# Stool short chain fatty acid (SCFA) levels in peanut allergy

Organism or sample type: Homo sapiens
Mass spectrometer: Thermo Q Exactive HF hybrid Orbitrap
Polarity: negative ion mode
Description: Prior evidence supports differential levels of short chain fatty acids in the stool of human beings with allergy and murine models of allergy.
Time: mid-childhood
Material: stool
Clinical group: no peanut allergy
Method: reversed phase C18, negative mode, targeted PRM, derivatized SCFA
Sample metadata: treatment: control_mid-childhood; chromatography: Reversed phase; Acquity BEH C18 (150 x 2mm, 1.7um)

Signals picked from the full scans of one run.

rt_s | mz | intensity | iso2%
241 | 179.0456 | 4.7e4 | -
241 | 199.0718 | 4.7e4 | -
241 | 157.0246 | 4.6e4 | -
241 | 161.0348 | 4.3e4 | -
241 | 239.1288 | 3.9e4 | -
241 | 166.0138 | 3.6e4 | -
241 | 156.0559 | 3.6e4 | -
241 | 172.0720 | 3.5e4 | -
241 | 157.0111 | 3.2e4 | -
241 | 152.0093 | 3.1e4 | -
241 | 185.0828 | 3.1e4 | -
241 | 151.0253 | 2.9e4 | -
241 | 168.0294 | 2.4e4 | -
241 | 163.0392 | 2.2e4 | -
241 | 244.9854 | 2.0e4 | -
241 | 194.9881 | 1.8e4 | -
241 | 201.0513 | 1.7e4 | -
241 | 166.0502 | 1.3e4 | -
241 | 176.0823 | 4.5e4 | -
241 | 197.0562 | 4.5e4 | -
241 | 151.0697 | 3.4e4 | -
241 | 179.0649 | 2.4e4 | -
241 | 171.1019 | 2.3e4 | -
241 | 183.0768 | 2.0e4 | -
242 | 169.0862 | 1.8e4 | -
242 | 408.8237 | 1.1e4 | -
242 | 158.0464 | 2.6e4 | -
243 | 158.0814 | 2.6e4 | -
243 | 163.0264 | 1.7e4 | -
243 | 158.8922 | 1.6e4 | -
243 | 194.9382 | 1.4e4 | -
243 | 164.8946 | 1.3e4 | -
244 | 205.9373 | 3.7e4 | -
244 | 271.8546 | 2.0e4 | -
244 | 269.8565 | 1.8e4 | -
244 | 153.9324 | 1.5e4 | -
244 | 210.9401 | 1.2e4 | -
244 | 227.7934 | 2.6e4 | -
244 | 335.8622 | 1.4e4 | -
244 | 236.7588 | 1.6e4 | -
244 | 294.9859 | 1.5e4 | -
244 | 201.0413 | 1.3e4 | -
244 | 155.0704 | 1.3e4 | -
244 | 324.9082 | 1.3e4 | -
245 | 188.8871 | 1.3e4 | -
245 | 225.9156 | 1.0e4 | -
245 | 158.0461 | 1.9e4 | -
245 | 171.0016 | 1.3e4 | -
245 | 316.9481 | 1.3e4 | -
246 | 274.0948 | 1.3e4 | -
246 | 234.0631 | 1.2e4 | -
246 | 250.8874 | 2.2e4 | -
246 | 216.9186 | 1.4e4 | -
246 | 172.0356 | 1.0e4 | -
246 | 166.0136 | 2.1e4 | -
246 | 231.8535 | 1.4e4 | -
246 | 225.0991 | 1.1e4 | -
247 | 339.1675 | 3.6e4 | -
247 | 340.8546 | 2.2e4 | -
247 | 184.8966 | 1.2e4 | -
247 | 158.8922 | 1.1e4 | -
247 | 190.9751 | 2.8e4 | -
247 | 280.8250 | 1.4e4 | -
247 | 252.8832 | 1.3e4 | -
247 | 150.9335 | 1.1e4 | -
247 | 406.8468 | 1.7e4 | -
247 | 349.9376 | 1.5e4 | -
247 | 186.0434 | 1.1e4 | -
247 | 263.0787 | 1.0e4 | -
247 | 262.9118 | 4.2e4 | -
247 | 246.8476 | 1.6e4 | -
247 | 261.8924 | 1.5e4 | -
247 | 273.9185 | 1.4e4 | -
247 | 310.8876 | 1.3e4 | -
247 | 294.8803 | 1.1e4 | -
247 | 235.9903 | 1.0e4 | -
248 | 159.8592 | 1.8e4 | -
248 | 230.9556 | 1.4e4 | -
248 | 156.9244 | 1.2e4 | -
248 | 247.0836 | 1.2e4 | -
248 | 233.9349 | 1.2e4 | -
248 | 330.8994 | 1.1e4 | -
248 | 193.9316 | 1.4e4 | -
248 | 311.8521 | 1.1e4 | -
248 | 358.8415 | 1.7e4 | -
248 | 189.9234 | 1.3e4 | -
249 | 196.9213 | 2.0e4 | -
249 | 257.9136 | 2.0e4 | -
249 | 310.8644 | 1.8e4 | -
249 | 243.9469 | 9.7e3 | -
249 | 184.8947 | 1.5e4 | -
249 | 164.8947 | 1.4e4 | -
249 | 443.8314 | 1.3e4 | -
249 | 238.0832 | 9.5e3 | -
249 | 229.8740 | 1.7e4 | -
249 | 252.9034 | 1.6e4 | -
249 | 255.1000 | 1.2e4 | -
249 | 296.1001 | 1.0e4 | -
250 | 246.8864 | 2.9e4 | -
250 | 216.8532 | 2.6e4 | -
250 | 211.8304 | 2.1e4 | -
250 | 257.8567 | 1.6e4 | -
250 | 316.9479 | 1.5e4 | -
250 | 204.9358 | 1.2e4 | -
250 | 230.9087 | 1.0e4 | -
250 | 161.8932 | 1.0e4 | -
250 | 342.8249 | 1.4e4 | -
250 | 163.8460 | 1.2e4 | -
250 | 254.0895 | 1.1e4 | -
250 | 198.8848 | 2.4e4 | -
250 | 207.0517 | 2.0e4 | -
250 | 252.9163 | 1.7e4 | -
250 | 219.8623 | 1.6e4 | -
250 | 291.8837 | 1.5e4 | -
250 | 177.8441 | 3.8e4 | -
250 | 190.9749 | 2.3e4 | -
250 | 257.9191 | 2.0e4 | -
250 | 159.9810 | 1.5e4 | -
250 | 216.9091 | 1.5e4 | -
250 | 240.0624 | 1.4e4 | -
250 | 363.8758 | 1.2e4 | -
250 | 174.9965 | 1.2e4 | -
251 | 182.8994 | 4.2e4 | -
251 | 309.8565 | 3.1e4 | -
251 | 179.8412 | 2.7e4 | -
251 | 158.0464 | 2.3e4 | -
251 | 271.8795 | 1.5e4 | -
251 | 265.0943 | 1.2e4 | -
251 | 235.9902 | 1.2e4 | -
251 | 193.8150 | 4.3e4 | -
251 | 265.8900 | 2.1e4 | -
251 | 198.8079 | 1.7e4 | -
251 | 253.9551 | 1.6e4 | -
251 | 291.0849 | 1.2e4 | -
251 | 202.9285 | 1.2e4 | -
251 | 328.9040 | 2.5e4 | -
251 | 213.8872 | 1.8e4 | -
251 | 348.8594 | 1.7e4 | -
251 | 161.8490 | 1.4e4 | -
251 | 324.8589 | 1.4e4 | -
251 | 176.8834 | 1.3e4 | -
251 | 158.8922 | 1.1e4 | -
251 | 154.0500 | 1.0e4 | -
251 | 255.8666 | 2.5e4 | -
251 | 245.8635 | 2.2e4 | -
251 | 331.9326 | 1.9e4 | -
252 | 261.8510 | 4.1e4 | -
252 | 174.8864 | 3.5e4 | -
252 | 259.8162 | 2.5e4 | -
252 | 189.8701 | 2.2e4 | -
252 | 236.8777 | 1.6e4 | -
252 | 208.8368 | 1.4e4 | -
252 | 218.9630 | 1.3e4 | -
252 | 204.9365 | 1.3e4 | -
252 | 273.9532 | 1.3e4 | -
252 | 300.9022 | 1.1e4 | -
252 | 186.8650 | 9.3e3 | -
252 | 210.9400 | 1.3e4 | -
252 | 280.0688 | 1.2e4 | -
252 | 163.9405 | 1.8e4 | -
252 | 166.0137 | 1.5e4 | -
252 | 199.0065 | 1.1e4 | -
253 | 243.8665 | 2.3e4 | -
253 | 247.9236 | 2.1e4 | -
253 | 225.9154 | 1.1e4 | -
253 | 335.8913 | 1.6e4 | -
253 | 322.8868 | 2.1e4 | -
253 | 183.0768 | 1.2e4 | -
254 | 269.8825 | 1.6e4 | -
254 | 268.8798 | 1.2e4 | -
254 | 172.9572 | 1.2e4 | -
254 | 209.9264 | 1.1e4 | -
254 | 291.8652 | 1.1e4 | -
254 | 361.8725 | 9.6e3 | -
254 | 220.0725 | 1.3e4 | -
254 | 257.8636 | 2.7e4 | -
254 | 265.8955 | 1.8e4 | -
254 | 244.8505 | 1.7e4 | -
255 | 309.8702 | 2.0e4 | -
255 | 259.8611 | 1.6e4 | -
255 | 171.0767 | 1.6e4 | -
255 | 157.0861 | 1.6e4 | -
255 | 204.0774 | 1.4e4 | -
255 | 175.0267 | 1.3e4 | -
255 | 183.9336 | 1.3e4 | -
255 | 293.8851 | 1.2e4 | -
255 | 232.9264 | 1.1e4 | -
255 | 285.1107 | 1.3e4 | -
255 | 274.9373 | 1.2e4 | -
255 | 195.0599 | 1.1e4 | -
255 | 156.9244 | 1.0e4 | -
255 | 171.1019 | 9.8e3 | -
255 | 151.9404 | 1.2e4 | -
255 | 270.0846 | 1.1e4 | -
255 | 273.8773 | 1.6e4 | -
255 | 156.0657 | 1.2e4 | -
256 | 163.0263 | 1.3e4 | -
257 | 266.8826 | 1.6e4 | -
257 | 210.9401 | 1.3e4 | -
257 | 216.9186 | 1.2e4 | -
257 | 235.9905 | 1.1e4 | -
257 | 261.8924 | 1.1e4 | -
257 | 186.0432 | 1.3e4 | -
257 | 154.0136 | 1.1e4 | -
257 | 303.1213 | 9.4e3 | -
258 | 181.0360 | 1.2e4 | -
259 | 167.8359 | 2.8e4 | -
259 | 169.8327 | 2.7e4 | -
259 | 190.8809 | 1.3e4 | -
259 | 209.9264 | 1.1e4 | -
259 | 161.0558 | 1.5e4 | -
259 | 195.0598 | 1.2e4 | -
259 | 288.9366 | 1.9e4 | -
259 | 199.0387 | 1.8e4 | -
259 | 208.0359 | 1.5e4 | -
259 | 328.1165 | 1.5e4 | -
259 | 183.9337 | 1.2e4 | -
260 | 268.8798 | 1.3e4 | -
260 | 252.9034 | 1.4e4 | -
261 | 202.9284 | 1.3e4 | -
261 | 200.9647 | 1.2e4 | -
261 | 190.9750 | 1.3e4 | -
261 | 161.0557 | 1.7e4 | -
261 | 303.1212 | 1.4e4 | -
261 | 247.9237 | 1.4e4 | -
261 | 194.0759 | 1.4e4 | -
261 | 204.0354 | 1.3e4 | -
262 | 187.0386 | 1.4e4 | -
262 | 314.1009 | 1.5e4 | -
263 | 188.0935 | 1.5e4 | -
263 | 239.1287 | 1.2e4 | -
263 | 176.9596 | 1.8e4 | -
263 | 256.0688 | 1.6e4 | -
263 | 279.0736 | 1.5e4 | -
263 | 310.1159 | 1.4e4 | -
263 | 225.0548 | 1.3e4 | -
263 | 171.0515 | 1.3e4 | -
264 | 182.9210 | 2.5e4 | -
264 | 165.0064 | 1.7e4 | -
264 | 150.8886 | 1.5e4 | -
264 | 294.9534 | 1.7e4 | -
264 | 245.0680 | 1.4e4 | -
264 | 161.0555 | 1.6e4 | -
264 | 238.0830 | 1.5e4 | -
265 | 153.8677 | 1.7e4 | -
265 | 272.0900 | 1.3e4 | -
265 | 267.1100 | 1.2e4 | -
265 | 163.8965 | 1.8e4 | -
265 | 265.9106 | 1.5e4 | -
265 | 215.0784 | 1.5e4 | -
265 | 156.0769 | 1.4e4 | -
265 | 186.0248 | 1.2e4 | -
266 | 188.0671 | 1.7e4 | -
266 | 216.8300 | 1.2e4 | -
266 | 157.0110 | 1.3e4 | -
267 | 328.9042 | 1.3e4 | -
267 | 173.0197 | 2.7e4 | -
267 | 185.0828 | 2.3e4 | -
267 | 203.0681 | 2.0e4 | -
267 | 161.0556 | 1.9e4 | -
267 | 190.0809 | 1.6e4 | -
267 | 179.0222 | 1.5e4 | -
267 | 286.0947 | 1.4e4 | -
267 | 152.0014 | 1.5e4 | -
267 | 338.8591 | 1.3e4 | -
268 | 188.0670 | 2.2e4 | -
268 | 186.0436 | 1.6e4 | -
269 | 160.0144 | 2.3e4 | -
269 | 174.0513 | 1.8e4 | -
269 | 245.0448 | 1.7e4 | -
269 | 191.9457 | 1.6e4 | -
269 | 209.1039 | 1.5e4 | -
269 | 226.0579 | 1.5e4 | -
269 | 202.0831 | 1.8e4 | -
269 | 188.0823 | 1.5e4 | -
269 | 320.1113 | 1.4e4 | -
269 | 347.1111 | 2.1e4 | -
269 | 190.0196 | 1.6e4 | -
269 | 199.8989 | 1.9e4 | -
269 | 256.0949 | 1.8e4 | -
269 | 206.0758 | 1.5e4 | -
270 | 161.0558 | 2.4e4 | -
270 | 160.8918 | 1.8e4 | -
270 | 194.0759 | 1.6e4 | -
270 | 169.0247 | 4.1e4 | -
270 | 283.0684 | 2.1e4 | -
270 | 236.0675 | 2.0e4 | -
270 | 226.0498 | 1.9e4 | -
270 | 217.0495 | 1.9e4 | -
270 | 204.0355 | 1.9e4 | -
270 | 216.8296 | 1.8e4 | -
270 | 158.0562 | 3.6e4 | -
270 | 307.0796 | 1.8e4 | -
270 | 156.0291 | 1.4e4 | -
270 | 209.0175 | 2.0e4 | -
270 | 199.0729 | 1.9e4 | -
270 | 202.0465 | 1.5e4 | -
271 | 285.0840 | 1.5e4 | -
271 | 258.0633 | 1.5e4 | -
271 | 171.0516 | 1.4e4 | -
271 | 358.1272 | 2.0e4 | -
271 | 208.9339 | 2.5e4 | -
271 | 294.9534 | 1.6e4 | -
271 | 207.9183 | 1.5e4 | -
272 | 302.0898 | 1.7e4 | -
272 | 186.0247 | 1.8e4 | -
272 | 271.0685 | 1.7e4 | -
272 | 353.8961 | 1.7e4 | -
273 | 312.0951 | 1.9e4 | -
273 | 199.0730 | 1.9e4 | -
273 | 190.0197 | 1.7e4 | -
273 | 274.1060 | 1.7e4 | -
273 | 183.0768 | 1.7e4 | -
273 | 188.0670 | 2.8e4 | -
274 | 276.0739 | 4.4e4 | -
274 | 249.0630 | 4.1e4 | -
274 | 151.0140 | 3.6e4 | -
274 | 163.0085 | 2.9e4 | -
274 | 228.0522 | 2.0e4 | -
274 | 162.0494 | 2.0e4 | -
274 | 171.0305 | 1.9e4 | -
274 | 277.0942 | 1.8e4 | -
274 | 214.0466 | 3.1e4 | -
274 | 268.0689 | 2.8e4 | -
274 | 161.0554 | 2.3e4 | -
274 | 187.0386 | 2.1e4 | -
274 | 265.0582 | 2.0e4 | -
274 | 203.0336 | 2.0e4 | -
274 | 320.1113 | 2.0e4 | -
274 | 215.0418 | 1.8e4 | -
274 | 204.0410 | 1.7e4 | -
274 | 158.0560 | 3.5e4 | -
274 | 241.0577 | 3.4e4 | -
274 | 232.9443 | 1.8e4 | -
274 | 158.0715 | 1.8e4 | -
274 | 326.1009 | 1.6e4 | -
275 | 228.0624 | 4.1e4 | -
275 | 228.0987 | 2.2e4 | -
275 | 182.0467 | 2.2e4 | -
275 | 318.0956 | 2.0e4 | -
275 | 304.1164 | 1.7e4 | -
275 | 226.0499 | 1.6e4 | -
275 | 322.1157 | 2.0e4 | -
275 | 307.0797 | 2.0e4 | -
275 | 257.9581 | 1.9e4 | -
275 | 310.1159 | 2.0e4 | -
275 | 285.0840 | 1.7e4 | -
276 | 214.0388 | 2.1e4 | -
276 | 283.1050 | 1.9e4 | -
276 | 288.0743 | 1.8e4 | -
276 | 209.0176 | 1.7e4 | -
276 | 271.0685 | 1.6e4 | -
276 | 181.0248 | 1.5e4 | -
276 | 294.0846 | 3.6e4 | -
276 | 296.1001 | 3.3e4 | -
276 | 295.1051 | 1.9e4 | -
276 | 315.0850 | 1.8e4 | -
277 | 158.0561 | 4.0e4 | -
277 | 196.0358 | 3.6e4 | -
277 | 320.1001 | 2.4e4 | -
277 | 161.0557 | 2.3e4 | -
277 | 292.0691 | 1.9e4 | -
277 | 324.0949 | 1.8e4 | -
277 | 290.8539 | 1.7e4 | -
277 | 235.0473 | 1.8e4 | -
277 | 290.0897 | 4.3e4 | -
277 | 222.0518 | 2.7e4 | -
277 | 179.0648 | 2.3e4 | -
277 | 256.0688 | 2.1e4 | -
277 | 218.0568 | 2.1e4 | -
277 | 226.0579 | 2.1e4 | -
277 | 330.0958 | 2.1e4 | -
277 | 194.0929 | 1.9e4 | -
277 | 271.1050 | 1.8e4 | -
278 | 305.1005 | 4.5e4 | -
278 | 246.0631 | 4.0e4 | -
278 | 226.0467 | 3.1e4 | -
278 | 333.0956 | 2.5e4 | -
278 | 199.0731 | 2.5e4 | -
278 | 267.1100 | 2.2e4 | -
278 | 208.0359 | 2.0e4 | -
278 | 245.1155 | 1.8e4 | -
278 | 171.0516 | 1.7e4 | -
278 | 238.0579 | 3.6e4 | -
278 | 253.0579 | 3.4e4 | -
278 | 240.0625 | 3.1e4 | -
278 | 150.0299 | 2.9e4 | -
278 | 215.0785 | 2.9e4 | -
278 | 331.1162 | 2.7e4 | -
278 | 309.0955 | 2.5e4 | -
278 | 281.1005 | 2.5e4 | -
278 | 195.0018 | 2.3e4 | -
278 | 228.0522 | 2.1e4 | -
278 | 297.1106 | 2.1e4 | -
278 | 173.0228 | 2.0e4 | -
278 | 218.9455 | 1.9e4 | -
278 | 316.9479 | 1.8e4 | -
278 | 306.1209 | 1.7e4 | -
278 | 238.0831 | 2.8e4 | -
278 | 326.1009 | 1.7e4 | -
